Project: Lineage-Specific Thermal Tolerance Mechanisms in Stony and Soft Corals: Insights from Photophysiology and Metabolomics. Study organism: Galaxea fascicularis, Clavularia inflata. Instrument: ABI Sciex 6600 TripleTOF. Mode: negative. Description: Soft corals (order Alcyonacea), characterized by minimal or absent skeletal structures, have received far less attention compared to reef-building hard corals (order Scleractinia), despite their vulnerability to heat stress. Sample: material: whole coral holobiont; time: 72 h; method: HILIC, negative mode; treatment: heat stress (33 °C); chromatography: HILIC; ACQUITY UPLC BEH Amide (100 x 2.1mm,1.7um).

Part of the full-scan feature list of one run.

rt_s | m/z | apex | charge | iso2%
122 | 276.000 | 1.7e3 | - | -
123 | 492.304 | 1.3e4 | 1 | -
123 | 79.957 | 8.5e3 | - | -
123 | 528.256 | 3.4e3 | - | -
123 | 209.948 | 3.1e3 | - | -
123 | 140.010 | 3.1e3 | - | -
123 | 172.957 | 2.9e3 | - | -
123 | 540.014 | 2.3e3 | - | -
123 | 341.080 | 1.7e3 | - | -
124 | 561.238 | 1.8e3 | - | -
124 | 237.993 | 1.6e3 | - | -
125 | 235.002 | 7.2e3 | - | -
125 | 588.261 | 2.0e3 | - | -
125 | 685.486 | 6.7e3 | 1 | -
125 | 518.032 | 3.6e3 | - | -
125 | 609.294 | 3.6e3 | 1 | -
125 | 211.999 | 3.4e3 | - | -
125 | 207.983 | 2.9e3 | - | -
125 | 490.289 | 2.5e3 | - | -
125 | 256.984 | 1.8e3 | - | -
125 | 339.118 | 1.6e3 | - | -
126 | 462.294 | 1.2e4 | - | -
126 | 637.323 | 8.4e3 | 1 | -
126 | 923.553 | 6.8e3 | 1 | 46
126 | 236.992 | 5.8e3 | - | -
126 | 192.029 | 4.2e3 | - | -
126 | 830.508 | 3.9e3 | 1 | -
126 | 257.076 | 3.4e3 | - | -
126 | 183.010 | 3.4e3 | - | -
126 | 466.315 | 3.0e3 | - | -
126 | 363.030 | 2.7e3 | - | -
126 | 714.275 | 2.7e3 | - | -
126 | 939.588 | 2.6e3 | - | -
126 | 285.205 | 2.5e3 | - | -
126 | 622.372 | 2.4e3 | - | -
126 | 670.195 | 2.4e3 | - | -
126 | 287.221 | 2.3e3 | - | -
126 | 285.044 | 2.2e3 | - | -
126 | 251.994 | 1.9e3 | - | -
126 | 356.151 | 1.9e3 | - | -
126 | 158.994 | 1.9e3 | - | -
126 | 550.244 | 1.9e3 | - | -
126 | 176.973 | 1.8e3 | - | -
126 | 893.515 | 1.8e3 | - | -
126 | 635.307 | 1.6e3 | - | -
126 | 255.044 | 1.4e3 | - | -
126 | 299.017 | 1.4e3 | - | -
127 | 832.566 | 1.8e4 | 1 | -
127 | 728.293 | 6.8e3 | 1 | 18
127 | 895.521 | 5.4e3 | 1 | -
127 | 862.604 | 3.4e3 | - | -
127 | 249.757 | 2.9e3 | - | -
127 | 293.053 | 2.5e3 | - | -
127 | 320.070 | 2.5e3 | - | -
127 | 563.249 | 2.0e3 | - | -
127 | 702.452 | 1.8e3 | - | -
127 | 218.007 | 1.7e3 | - | -
127 | 577.299 | 1.7e3 | - | -
127 | 301.023 | 1.6e3 | - | -
127 | 450.293 | 1.4e3 | - | -
128 | 546.318 | 2.3e3 | - | -
128 | 590.278 | 1.6e3 | - | -
128 | 267.143 | 2.9e3 | - | -
128 | 123.901 | 2.5e3 | - | -
128 | 159.014 | 1.5e3 | - | -
129 | 864.579 | 2.4e3 | - | -
129 | 886.620 | 1.7e3 | - | -
129 | 623.351 | 1.5e3 | - | -
129 | 813.554 | 1.5e3 | - | -
130 | 791.561 | 1.3e4 | 1 | -
130 | 1043.532 | 1.1e4 | 1 | 27
130 | 834.573 | 6.3e3 | - | -
130 | 580.258 | 4.8e3 | - | -
130 | 789.547 | 4.7e3 | - | -
130 | 983.566 | 3.7e3 | 1 | -
130 | 912.554 | 3.2e3 | - | -
130 | 806.567 | 3.0e3 | - | -
130 | 622.363 | 2.5e3 | - | -
130 | 940.579 | 2.3e3 | - | -
130 | 682.290 | 2.2e3 | - | -
130 | 811.541 | 1.9e3 | - | -
130 | 399.198 | 1.6e3 | - | -
130 | 347.137 | 1.5e3 | - | -
130 | 656.479 | 1.4e3 | - | -
130 | 377.230 | 2.2e4 | 1 | -
130 | 606.271 | 8.3e3 | 1 | -
130 | 542.266 | 5.6e3 | - | -
131 | 763.532 | 1.3e4 | 1 | -
131 | 580.378 | 1.2e4 | 1 | -
131 | 1019.547 | 8.2e3 | - | -
131 | 581.378 | 3.9e3 | - | -
131 | 684.262 | 1.4e4 | 1 | -
131 | 543.276 | 1.4e4 | 1 | -
131 | 253.093 | 1.1e4 | - | -
131 | 604.255 | 1.0e4 | 1 | -
131 | 955.538 | 6.6e3 | - | -
131 | 277.106 | 4.7e3 | - | -
131 | 835.515 | 4.3e3 | 1 | -
131 | 523.323 | 2.2e3 | - | -
131 | 583.304 | 1.8e3 | - | -
